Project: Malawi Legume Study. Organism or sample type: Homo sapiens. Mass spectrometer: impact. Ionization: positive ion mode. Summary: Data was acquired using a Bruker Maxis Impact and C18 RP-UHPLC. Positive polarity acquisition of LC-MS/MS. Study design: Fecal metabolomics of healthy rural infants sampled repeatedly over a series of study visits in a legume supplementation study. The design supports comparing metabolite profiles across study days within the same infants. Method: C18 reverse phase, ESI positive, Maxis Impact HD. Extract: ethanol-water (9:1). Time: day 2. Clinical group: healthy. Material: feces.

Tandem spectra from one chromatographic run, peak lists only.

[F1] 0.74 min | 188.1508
m/z (Th): 86.097,110.978,120.033,125.068,128.107,144.101,145.132,146.143,181.949,182.957
Intensity: 58.7,9.4,11.9,11.0,100.0,10.0,86.4,13.2,15.2,17.1

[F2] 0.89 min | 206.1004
m/z (Th): 118.065,132.081,143.073,144.083,146.061,147.064,159.094,170.062,188.072,189.076
Intensity: 9.7,6.5,8.0,6.2,30.8,7.3,14.1,7.2,100.0,9.4

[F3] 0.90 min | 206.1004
m/z (Th): 118.065,130.065,132.081,143.073,144.083,146.061,159.093,170.057,188.071,189.075
Intensity: 11.1,5.7,7.4,4.6,17.8,31.7,12.1,3.9,100.0,13.2

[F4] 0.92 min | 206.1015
m/z (Th): 118.066,132.084,143.074,144.082,146.061,147.062,159.091,170.062,188.071,189.074
Intensity: 13.6,4.7,3.8,9.9,46.9,3.9,10.1,4.9,100.0,9.8

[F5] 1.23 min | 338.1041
m/z (Th): 130.064,147.060,175.218,182.011,213.128,303.030,310.854,313.208,322.020,336.224
Intensity: 100.0,53.2,57.4,68.1,68.1,53.2,59.6,76.6,85.1,87.2

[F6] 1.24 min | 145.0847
m/z (Th): 84.961,98.059,102.973,115.056,116.987,117.074,119.024,122.023,123.032,134.978
Intensity: 31.9,30.8,30.8,33.0,30.8,47.3,33.0,100.0,53.9,31.9

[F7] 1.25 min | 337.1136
m/z (Th): 130.067,159.055,185.889,219.137,233.069,254.988,279.171,284.054,321.033,321.068
Intensity: 100.0,27.3,46.5,36.4,28.3,26.3,26.3,32.3,26.3,33.3

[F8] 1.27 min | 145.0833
m/z (Th): 84.014,84.959,87.032,117.060,118.074,122.016,126.045,130.033,135.009,145.086
Intensity: 25.3,100.0,25.3,25.3,40.0,50.5,34.7,35.8,27.4,94.7

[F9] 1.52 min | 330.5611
m/z (Th): 149.062,162.055,163.056,190.050,208.062,220.030,238.041,256.050,282.029,300.036
Intensity: 16.2,100.0,19.0,38.0,27.5,18.5,18.5,22.6,68.1,14.9

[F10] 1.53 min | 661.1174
m/z (Th): 162.056,208.062,220.029,238.036,264.018,282.029,453.063,454.064,471.069,472.074
Intensity: 9.6,17.9,16.4,9.4,18.5,58.2,100.0,19.1,38.5,7.8

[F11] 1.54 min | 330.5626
m/z (Th): 162.056,163.060,190.052,208.063,210.045,220.029,238.040,264.019,282.030,283.032
Intensity: 100.0,14.3,38.9,46.5,14.7,13.4,25.6,14.1,85.7,13.0

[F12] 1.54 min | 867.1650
m/z (Th): 246.008,264.021,282.027,283.038,300.041,453.063,454.062,471.071,472.071,660.112
Intensity: 11.3,28.1,34.7,11.2,10.7,100.0,28.4,42.6,15.3,42.0

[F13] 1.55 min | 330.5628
m/z (Th): 162.056,190.049,192.028,208.061,228.057,238.040,256.050,264.016,282.030,300.040
Intensity: 100.0,25.8,10.4,33.0,13.1,12.3,15.9,18.3,74.3,11.2

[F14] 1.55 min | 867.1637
m/z (Th): 220.029,246.007,264.018,282.029,453.062,454.064,471.070,472.074,660.114,661.116
Intensity: 7.2,10.4,29.1,51.2,100.0,20.4,37.6,13.6,47.3,9.5

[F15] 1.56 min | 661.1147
m/z (Th): 162.054,208.060,246.009,264.020,273.023,282.029,453.064,454.065,455.074,471.072
Intensity: 9.9,13.8,12.2,20.6,12.8,45.8,100.0,20.7,9.7,30.2

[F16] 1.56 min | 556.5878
m/z (Th): 162.059,190.052,208.061,218.011,230.042,239.048,264.022,273.018,359.038,453.066
Intensity: 36.9,13.5,100.0,14.0,18.0,15.3,22.4,20.7,18.5,16.0

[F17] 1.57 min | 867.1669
m/z (Th): 264.018,282.030,283.030,453.061,454.063,455.070,471.072,472.077,660.113,661.110
Intensity: 16.1,40.5,7.9,100.0,17.6,6.0,41.7,12.5,29.7,13.2

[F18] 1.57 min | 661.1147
m/z (Th): 162.056,208.062,246.009,256.052,264.018,282.028,300.041,453.061,454.064,471.073
Intensity: 16.9,30.1,11.3,10.8,27.4,62.6,14.0,100.0,23.9,43.8

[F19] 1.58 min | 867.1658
m/z (Th): 246.007,264.020,282.030,300.042,453.061,454.062,471.070,472.079,660.113,661.117
Intensity: 12.1,24.1,44.9,8.0,100.0,27.1,25.0,10.1,55.9,13.6

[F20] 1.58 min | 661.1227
m/z (Th): 162.055,208.059,220.029,246.007,264.020,273.026,282.028,453.061,454.065,471.070
Intensity: 16.5,15.6,11.8,11.9,25.1,11.7,50.3,100.0,20.1,42.8

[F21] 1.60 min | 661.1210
m/z (Th): 208.061,238.041,264.017,273.027,282.029,283.033,300.042,453.061,454.064,471.074
Intensity: 22.9,13.6,21.8,15.1,58.0,12.5,11.4,100.0,23.4,46.3

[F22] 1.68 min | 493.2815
m/z (Th): 155.122,164.117,237.091,265.090,291.062,340.115,441.021,464.257,470.105,493.282
Intensity: 15.0,11.2,16.2,10.9,10.6,9.4,11.6,21.6,10.6,100.0

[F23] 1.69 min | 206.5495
m/z (Th): 133.056,134.072,144.048,147.122,158.970,162.056,174.013,188.069,190.051,200.988
Intensity: 7.5,5.5,8.7,5.3,11.1,100.0,7.3,10.3,45.5,5.3

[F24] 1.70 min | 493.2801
m/z (Th): 198.163,207.083,229.200,237.092,251.065,361.005,419.019,419.655,471.267,493.280
Intensity: 10.3,11.6,15.9,15.9,15.9,12.6,10.3,15.6,9.6,100.0

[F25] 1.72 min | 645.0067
m/z (Th): 215.111,307.948,396.284,423.846,447.116,489.202,498.706,504.874,507.875,558.949
Intensity: 57.2,59.2,67.4,100.0,67.4,59.2,59.2,63.3,63.3,65.3

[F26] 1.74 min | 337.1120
m/z (Th): 106.045,254.063,271.947,275.011,276.704,312.927,313.963,319.210,331.212,337.108
Intensity: 4.6,4.8,4.8,5.1,4.4,4.9,4.4,5.3,11.3,100.0

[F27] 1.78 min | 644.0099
m/z (Th): 340.021,362.097,378.042,549.425,580.247,581.500,581.540,587.887,597.010,644.006
Intensity: 8.1,10.7,8.1,11.3,11.3,9.1,9.1,9.1,10.4,100.0

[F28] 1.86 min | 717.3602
m/z (Th): 217.118,314.171,315.168,508.508,514.291,515.292,520.452,522.404,522.617,717.365
Intensity: 17.7,100.0,11.8,9.5,49.1,8.4,7.9,9.1,7.7,48.4

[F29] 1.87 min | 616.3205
m/z (Th): 125.993,213.118,243.941,244.925,247.924,274.933,349.962,413.239,477.996,540.004
Intensity: 79.3,64.6,68.9,55.2,55.2,53.5,68.9,100.0,74.1,85.4

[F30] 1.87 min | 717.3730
m/z (Th): 217.121,314.172,315.168,387.421,401.142,514.291,515.288,543.774,591.591,621.216
Intensity: 14.0,100.0,10.6,9.6,8.8,52.1,16.3,9.3,9.3,9.6
